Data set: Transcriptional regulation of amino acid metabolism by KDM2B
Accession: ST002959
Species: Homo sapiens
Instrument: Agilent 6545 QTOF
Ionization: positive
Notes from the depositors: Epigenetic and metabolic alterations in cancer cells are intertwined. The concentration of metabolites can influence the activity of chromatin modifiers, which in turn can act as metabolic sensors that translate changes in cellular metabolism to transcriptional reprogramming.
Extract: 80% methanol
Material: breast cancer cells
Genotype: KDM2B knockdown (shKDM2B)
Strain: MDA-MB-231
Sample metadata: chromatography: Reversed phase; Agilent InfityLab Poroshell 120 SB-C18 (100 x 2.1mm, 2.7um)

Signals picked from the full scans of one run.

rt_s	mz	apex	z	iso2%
1007	317.268	2.9e5	-	-
1007	273.242	1.6e5	-	-
1007	223.205	2.1e5	-	-
1007	239.236	1.9e5	-	-
1009	430.387	3.8e5	-	-
1009	272.257	3.6e5	-	-
1009	298.273	3.2e5	-	-
1009	339.206	5.4e5	1	-
1009	241.226	2.8e5	-	-
1010	400.378	2.7e5	-	-
1012	367.367	3.8e5	-	-
1012	716.436	1.9e5	1	-
1012	383.139	1.4e6	1	-
1012	372.345	7.9e5	1	17
1012	400.167	4.6e5	1	-
1012	428.198	3.3e5	1	-
1012	330.263	2.1e5	-	-
1012	480.155	1.9e5	-	-
1013	281.258	1.4e6	1	-
1013	388.392	1.2e6	1	-
1013	361.312	1.8e5	-	-
1014	353.351	1.1e6	1	-
1014	261.242	2.0e5	-	-
1014	114.055	1.9e5	-	-
1014	278.268	1.9e5	-	-
1015	442.442	4.2e5	-	-
1015	494.322	2.0e5	1	-
1016	288.195	2.3e5	-	-
1016	414.357	1.8e5	-	-
1016	706.536	1.6e5	-	-
1016	416.391	4.9e5	-	-
1016	208.011	3.0e5	-	-
1016	131.961	2.2e5	-	-
1017	199.180	7.5e5	-	-
1017	381.382	3.6e5	1	-
1017	395.398	2.2e5	-	-
1017	322.295	2.0e5	-	-
1018	326.268	5.7e5	1	-
1018	183.101	1.9e5	-	-
1018	344.315	1.6e6	1	-
